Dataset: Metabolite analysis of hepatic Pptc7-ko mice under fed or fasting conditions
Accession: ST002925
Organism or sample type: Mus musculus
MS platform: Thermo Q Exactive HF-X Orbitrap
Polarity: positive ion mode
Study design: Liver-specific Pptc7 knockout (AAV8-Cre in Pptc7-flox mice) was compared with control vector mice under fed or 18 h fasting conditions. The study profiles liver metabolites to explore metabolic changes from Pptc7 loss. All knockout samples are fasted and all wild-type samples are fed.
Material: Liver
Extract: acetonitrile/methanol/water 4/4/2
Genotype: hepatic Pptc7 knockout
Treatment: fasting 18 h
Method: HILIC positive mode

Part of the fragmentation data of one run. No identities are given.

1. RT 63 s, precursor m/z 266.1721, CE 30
<10%	136.0617
>30%	266.1724

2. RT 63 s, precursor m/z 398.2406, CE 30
>30%	398.2411

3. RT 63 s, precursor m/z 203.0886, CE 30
10-30%	86.0969
>30%	203.0888

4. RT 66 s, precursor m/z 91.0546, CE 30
10-30%	65.0392
>30%	91.0547

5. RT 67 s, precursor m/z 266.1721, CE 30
<10%	136.0615
>30%	266.1723

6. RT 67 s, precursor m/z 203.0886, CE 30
<10%	86.0969
>30%	203.0888

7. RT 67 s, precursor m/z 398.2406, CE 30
<10%	398.4349
>30%	398.2410

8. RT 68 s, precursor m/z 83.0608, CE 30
<10%	55.0549, 56.0501
>30%	83.0609

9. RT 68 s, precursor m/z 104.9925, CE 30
>30%	65.0394, 87.0175

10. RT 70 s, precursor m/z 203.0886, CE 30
<10%	72.0813
>30%	203.0887

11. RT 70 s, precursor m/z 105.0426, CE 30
>30%	65.0632, 102.9039

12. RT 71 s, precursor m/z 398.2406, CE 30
>30%	398.2409

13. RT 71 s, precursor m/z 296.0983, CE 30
<10%	296.0986
>30%	136.0617

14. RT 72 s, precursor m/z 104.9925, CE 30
>30%	61.0848, 94.8862

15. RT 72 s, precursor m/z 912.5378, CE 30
>30%	136.0617, 250.0932

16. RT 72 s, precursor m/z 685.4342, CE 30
>30%	685.4343

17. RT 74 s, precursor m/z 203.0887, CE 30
<10%	72.0814
>30%	203.0888

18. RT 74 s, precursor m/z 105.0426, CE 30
>30%	54.7346, 55.1295, 64.0066, 77.5172, 100.1980

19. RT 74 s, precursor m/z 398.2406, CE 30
>30%	398.2410

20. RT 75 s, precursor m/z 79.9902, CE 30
>30%	53.0392

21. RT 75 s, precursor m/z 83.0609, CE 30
<10%	55.0549, 56.0501
>30%	83.0609

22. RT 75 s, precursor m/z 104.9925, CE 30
>30%	66.8990, 74.9154

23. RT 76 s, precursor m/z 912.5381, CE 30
>30%	136.0617, 250.0931

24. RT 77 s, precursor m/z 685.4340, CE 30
>30%	685.4348

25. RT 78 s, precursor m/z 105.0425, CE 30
>30%	50.0594, 51.0154, 53.0355

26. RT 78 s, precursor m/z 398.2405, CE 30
>30%	398.2409

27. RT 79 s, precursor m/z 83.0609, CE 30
<10%	55.0549, 56.0501
>30%	83.0609

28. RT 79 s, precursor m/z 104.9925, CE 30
>30%	57.9458, 59.0445, 60.0814, 61.0848, 67.0995, 79.0547

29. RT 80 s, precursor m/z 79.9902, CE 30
>30%	53.0392, 58.0294

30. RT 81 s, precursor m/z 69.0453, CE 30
>30%	69.0454

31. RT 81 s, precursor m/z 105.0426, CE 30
>30%	60.0814, 65.9926, 70.9835, 79.0547, 103.0544

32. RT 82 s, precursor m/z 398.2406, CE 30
<10%	318.2995
>30%	398.2410

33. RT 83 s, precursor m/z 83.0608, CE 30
<10%	55.0548, 56.0501
>30%	83.0609

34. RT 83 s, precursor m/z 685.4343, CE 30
<10%	670.4109
>30%	685.4348

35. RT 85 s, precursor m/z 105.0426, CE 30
>30%	51.9558, 58.9932, 61.0848, 77.0809

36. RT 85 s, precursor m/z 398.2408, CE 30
<10%	398.4348
>30%	398.2410

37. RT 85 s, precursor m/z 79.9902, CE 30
10-30%	68.0102
>30%	53.0391

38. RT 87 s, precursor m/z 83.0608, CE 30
<10%	56.0501
>30%	83.0609

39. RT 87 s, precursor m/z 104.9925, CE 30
>30%	79.0548, 85.9057, 103.0545

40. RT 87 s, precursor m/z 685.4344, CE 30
>30%	685.4351

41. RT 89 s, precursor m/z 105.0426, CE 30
>30%	53.6472, 60.2391, 61.5331, 74.5527, 94.6365

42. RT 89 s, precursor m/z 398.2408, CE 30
<10%	398.4347
>30%	398.2410

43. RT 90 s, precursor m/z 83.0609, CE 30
<10%	55.0549, 56.0501
>30%	83.0609

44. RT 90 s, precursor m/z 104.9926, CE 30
>30%	54.0460, 60.0813, 79.0546, 103.0543

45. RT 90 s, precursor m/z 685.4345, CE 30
<10%	670.4086
>30%	685.4348

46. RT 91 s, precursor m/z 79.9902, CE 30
10-30%	59.0538
>30%	53.0392

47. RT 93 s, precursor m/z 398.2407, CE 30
<10%	398.4349
>30%	398.2412

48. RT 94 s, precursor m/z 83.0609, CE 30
<10%	55.0549, 56.0501
>30%	83.0609

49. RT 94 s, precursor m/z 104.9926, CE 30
>30%	53.9332, 79.0547, 103.0545

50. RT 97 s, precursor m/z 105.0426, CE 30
>30%	52.9362, 54.9552, 55.0383, 61.0847, 105.0451

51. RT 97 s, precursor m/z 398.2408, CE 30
<10%	398.4344
>30%	398.2409

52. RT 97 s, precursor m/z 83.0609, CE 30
<10%	55.0549, 56.0501
>30%	83.0609

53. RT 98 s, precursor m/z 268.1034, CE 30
>30%	136.0618

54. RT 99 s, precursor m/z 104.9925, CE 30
>30%	55.9454, 61.0848, 79.0547, 85.8891, 94.0354

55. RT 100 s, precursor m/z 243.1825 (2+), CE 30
<10%	57.0705, 62.0607, 324.2165
10-30%	85.0653, 123.1169, 164.6094, 173.1227, 193.6400, 202.1071, 243.1826, 302.1957
>30%	102.0917, 193.1383, 345.2378

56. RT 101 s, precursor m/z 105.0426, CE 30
>30%	61.0847, 100.8711

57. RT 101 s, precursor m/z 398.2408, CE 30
>30%	398.2411

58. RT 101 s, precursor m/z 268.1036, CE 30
>30%	136.0617

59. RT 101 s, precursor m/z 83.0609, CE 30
<10%	55.0549, 56.0501
>30%	83.0609

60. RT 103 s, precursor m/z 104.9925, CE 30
>30%	52.7260, 54.5546, 63.8489, 64.1369, 67.4303, 74.3546, 76.7480

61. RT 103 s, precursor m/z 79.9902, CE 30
10-30%	74.9028
>30%	53.0392

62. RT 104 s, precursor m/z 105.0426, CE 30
>30%	53.0396, 87.0162, 93.1276, 98.9365

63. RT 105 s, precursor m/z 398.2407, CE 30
>30%	398.2411

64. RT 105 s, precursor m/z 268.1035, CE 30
>30%	136.0618

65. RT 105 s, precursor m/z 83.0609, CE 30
<10%	56.0501
>30%	83.0609

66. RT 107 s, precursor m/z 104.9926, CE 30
>30%	58.9739, 68.9924, 86.0748, 103.0545

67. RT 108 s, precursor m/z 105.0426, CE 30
>30%	59.0693, 66.0858, 79.0547

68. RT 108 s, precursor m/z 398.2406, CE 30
>30%	398.2410

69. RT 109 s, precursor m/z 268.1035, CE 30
>30%	136.0618

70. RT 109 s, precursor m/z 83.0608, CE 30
<10%	56.0502
>30%	83.0609

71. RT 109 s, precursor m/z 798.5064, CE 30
>30%	136.0617

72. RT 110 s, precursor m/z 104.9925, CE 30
>30%	60.0815, 61.0848

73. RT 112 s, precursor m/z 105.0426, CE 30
>30%	68.1770, 73.7809

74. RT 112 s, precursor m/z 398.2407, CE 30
<10%	342.1673
>30%	398.2411

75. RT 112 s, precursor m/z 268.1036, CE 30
>30%	136.0618

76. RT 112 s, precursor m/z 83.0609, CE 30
<10%	56.0502
>30%	83.0609

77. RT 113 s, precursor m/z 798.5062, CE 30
>30%	136.0618

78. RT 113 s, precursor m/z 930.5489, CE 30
10-30%	268.1037
>30%	136.0618

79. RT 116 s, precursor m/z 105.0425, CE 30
>30%	60.0812, 61.0847, 103.0546

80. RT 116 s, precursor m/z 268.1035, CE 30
>30%	136.0618

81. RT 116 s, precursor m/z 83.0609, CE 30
<10%	56.0501
>30%	83.0609

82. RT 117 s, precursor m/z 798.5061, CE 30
>30%	136.0617

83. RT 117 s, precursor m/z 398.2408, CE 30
>30%	398.2408

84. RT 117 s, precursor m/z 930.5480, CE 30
10-30%	268.1038
>30%	136.0618

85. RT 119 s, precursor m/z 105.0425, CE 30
>30%	56.3834, 62.6617, 67.4540, 74.2247, 75.8263, 100.2819

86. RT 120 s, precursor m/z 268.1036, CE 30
>30%	136.0617

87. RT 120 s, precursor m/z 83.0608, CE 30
<10%	56.0502
>30%	83.0609

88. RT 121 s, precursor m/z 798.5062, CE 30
>30%	136.0618

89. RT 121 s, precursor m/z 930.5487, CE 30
10-30%	268.1036
>30%	136.0618

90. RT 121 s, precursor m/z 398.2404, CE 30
<10%	398.4346
>30%	398.2410

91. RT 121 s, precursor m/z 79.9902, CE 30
>30%	53.0392
